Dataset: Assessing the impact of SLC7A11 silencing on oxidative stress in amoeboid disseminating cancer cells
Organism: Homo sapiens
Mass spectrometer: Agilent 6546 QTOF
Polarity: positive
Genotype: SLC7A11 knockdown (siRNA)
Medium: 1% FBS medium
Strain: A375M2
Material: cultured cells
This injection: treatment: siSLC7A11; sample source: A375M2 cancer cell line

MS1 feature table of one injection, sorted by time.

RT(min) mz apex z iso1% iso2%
18.95 734.220 5.1e3 - - -
18.96 347.180 2.0e4 1 20 -
18.96 268.298 1.2e4 - - -
18.96 387.090 5.9e3 - - -
18.96 519.346 5.7e3 - - -
18.96 533.224 5.0e3 - - -
18.98 498.304 7.3e3 - - -
19.00 251.124 9.2e3 - - -
19.00 504.276 7.6e3 1 45 -
19.00 470.366 5.6e3 - - -
19.01 475.321 1.5e4 1 41 -
19.01 435.170 7.4e3 - - -
19.01 337.118 6.3e3 - - -
19.01 329.170 4.9e3 - - -
19.03 457.150 9.4e3 - - -
19.03 437.212 6.8e3 - - -
19.05 311.293 1.2e4 1 31 -
19.05 556.453 1.0e4 - - -
19.06 426.340 9.2e3 - - -
19.08 313.233 7.6e3 - - -
19.08 556.379 7.6e3 - - -
19.08 200.200 5.4e3 - - -
19.08 534.445 5.0e3 - - -
19.08 472.228 4.7e3 - - -
19.10 382.314 6.7e3 1 34 -
19.11 354.407 1.4e4 1 37 -
19.11 241.176 9.9e3 - - -
19.11 255.191 8.3e3 - - -
19.15 509.225 1.1e4 - - -
19.15 1081.542 1.0e4 1 76 29
19.15 642.234 9.8e3 1 51 -
19.15 710.222 8.7e3 1 37 -
19.15 1059.561 7.2e3 1 63 -
19.15 428.370 6.7e3 - - -
19.15 329.213 5.9e3 - - -
19.15 321.261 5.8e3 - - -
19.15 397.138 5.4e3 - - -
19.15 539.314 5.2e3 1 45 -
19.15 713.331 5.1e3 - - -
19.15 429.316 4.8e3 - - -
19.15 571.218 4.8e3 - - -
19.15 1125.505 4.7e3 - - -
19.16 351.176 1.6e4 1 23 -
19.16 513.339 5.1e3 - - -
19.18 618.312 2.0e4 1 39 15
19.18 596.331 1.5e4 1 44 -
19.18 232.110 7.0e3 - - -
19.20 439.227 1.5e4 - - -
19.20 556.367 7.5e3 - - -
19.20 353.191 4.7e3 - - -
19.23 592.333 7.8e3 1 39 -
19.25 465.243 8.2e3 - - -
19.25 649.318 7.6e3 - - -
19.26 363.175 5.4e3 - - -
19.26 556.400 5.2e3 - - -
19.26 409.217 4.8e3 - - -
19.26 671.306 4.8e3 1 61 -
19.28 497.218 9.7e3 - - -
19.28 245.151 6.9e3 - - -
19.28 627.335 5.4e3 - - -
19.30 451.227 1.8e4 1 32 -
19.30 843.361 5.5e3 1 60 -
19.30 444.403 5.3e3 - - -
19.31 381.143 7.7e3 1 38 -
19.31 837.339 7.0e3 1 46 -
19.31 185.131 6.5e3 - - -
19.31 830.567 4.8e3 - - -
19.33 717.429 1.4e4 1 40 -
19.35 213.126 2.1e4 1 23 -
19.35 273.146 1.8e4 1 24 -
19.35 741.407 1.3e4 1 54 -
19.35 305.172 1.1e4 1 33 -
19.35 157.100 6.9e3 - - -
19.35 102.127 5.4e3 - - -
19.36 209.095 1.9e4 1 16 -
19.36 388.381 1.9e4 - - -
19.36 243.134 1.2e4 - - -
19.36 389.379 5.7e3 - - -
19.38 373.213 8.4e3 - - -
19.38 793.313 7.5e3 - - -
19.38 343.128 6.0e3 - - -
19.38 867.557 5.9e3 - - -
19.38 639.294 5.6e3 - - -
19.40 526.285 6.5e3 - - -
19.40 315.154 5.8e3 - - -
19.41 199.110 2.0e4 - - -
19.41 143.084 1.4e4 - - -
19.41 128.061 7.4e3 - - -
19.41 231.136 5.6e3 - - -
19.41 171.116 4.9e3 - - -
19.43 504.303 1.1e4 1 47 -
19.43 227.105 1.0e4 - - -
19.43 521.203 7.2e3 - - -
19.43 413.191 6.7e3 - - -
19.43 291.191 6.6e3 - - -
19.43 259.130 6.2e3 - - -
19.43 496.298 4.8e3 - - -
19.45 589.249 7.5e3 - - -
19.45 406.254 7.4e3 - - -
19.45 326.389 6.7e3 - - -
19.45 677.365 6.5e3 - - -
19.45 662.299 6.4e3 - - -
19.45 435.196 6.2e3 - - -
19.45 1085.803 5.0e3 - - -
19.45 321.238 4.8e3 - - -
19.45 749.289 4.7e3 - - -
19.46 415.281 2.0e4 1 30 -
19.46 564.333 1.1e4 1 47 -
19.46 584.483 1.1e4 1 44 -
19.48 235.178 9.0e3 - - -
19.48 535.239 7.6e3 - - -
19.48 1070.810 6.9e3 - - -
19.48 496.301 5.8e3 - - -
19.48 748.522 5.5e3 - - -
19.48 668.250 4.7e3 - - -
19.50 482.321 1.1e4 - - -
19.50 189.126 1.1e4 - - -
19.50 415.206 1.0e4 1 33 -
19.50 419.201 7.8e3 - - -
19.50 497.273 5.6e3 - - -
19.50 477.206 5.5e3 - - -
19.50 810.596 5.2e3 - - -
19.51 493.238 2.2e4 1 28 -
19.51 497.275 5.0e3 - - -
19.51 270.277 4.8e3 - - -
19.53 249.183 2.1e4 1 19 -
19.55 269.207 6.2e3 - - -
19.55 270.241 5.4e3 - - -
19.55 562.317 4.8e3 - - -
19.56 352.244 2.3e4 1 22 -
19.56 495.296 1.3e4 - - -
19.56 866.646 6.5e3 - - -
19.56 837.338 4.8e3 - - -
19.58 457.274 7.2e3 - - -
19.58 318.238 6.5e3 - - -
19.58 479.254 5.5e3 - - -
19.61 471.289 1.1e4 1 25 -
19.61 577.200 7.4e3 - - -
19.61 556.271 6.6e3 - - -
19.61 793.315 5.3e3 - - -
19.61 105.069 4.9e3 - - -
19.61 598.292 4.7e3 - - -
19.63 203.105 2.2e4 - - -
19.63 315.134 2.2e4 1 26 -
19.63 235.131 2.0e4 1 19 -
19.63 813.562 1.2e4 1 51 23
19.63 175.111 5.0e3 - - -
19.63 678.480 4.7e3 - - -
19.65 277.178 1.8e4 - - -
19.65 435.196 1.7e4 1 27 -
19.65 575.331 1.1e4 - - -
19.65 179.105 1.0e4 - - -
19.65 322.235 8.6e3 - - -
19.65 595.239 7.9e3 1 43 -
19.65 220.111 7.2e3 - - -
19.65 783.564 6.1e3 - - -
19.65 927.382 5.3e3 1 45 -
19.65 209.152 5.3e3 - - -
19.65 367.148 4.8e3 - - -
19.65 692.357 4.7e3 - - -
19.66 770.522 4.7e3 - - -
19.68 773.360 6.3e3 - - -
19.68 575.212 5.4e3 - - -
19.68 377.264 5.3e3 - - -
19.68 810.587 4.7e3 - - -
19.70 460.411 7.7e3 - - -
19.70 830.560 7.6e3 - - -
19.70 345.182 5.0e3 - - -
19.71 381.143 1.4e4 1 29 -
19.71 451.227 9.4e3 1 41 -
19.71 801.491 8.7e3 - - -
19.71 476.272 6.7e3 1 47 -
19.71 879.515 5.6e3 - - -
19.71 367.164 5.0e3 - - -
19.71 797.523 4.8e3 - - -
19.71 539.211 4.7e3 - - -
19.71 841.348 4.7e3 - - -
19.73 365.112 8.9e3 - - -
19.73 558.269 7.7e3 - - -
19.73 571.219 6.7e3 - - -
19.73 454.289 6.0e3 - - -
19.73 939.600 5.0e3 - - -
19.75 569.385 1.0e4 - - -
19.75 570.314 5.8e3 - - -
19.75 499.220 5.0e3 - - -
19.76 701.312 1.8e4 1 41 -
19.76 679.330 1.2e4 1 48 -
19.76 527.128 9.7e3 - - -
19.76 723.294 8.1e3 - - -
19.76 809.584 7.0e3 - - -
19.76 752.509 5.0e3 1 70 -
19.76 753.494 4.9e3 - - -
19.78 479.258 2.5e4 1 25 -
19.78 757.466 1.2e4 1 50 -
19.78 366.137 8.3e3 - - -
19.78 530.421 7.1e3 - - -
19.78 414.324 6.0e3 - - -
19.78 879.541 5.7e3 1 54 -
19.80 416.262 1.3e4 1 30 -
19.80 458.283 1.3e4 - - -
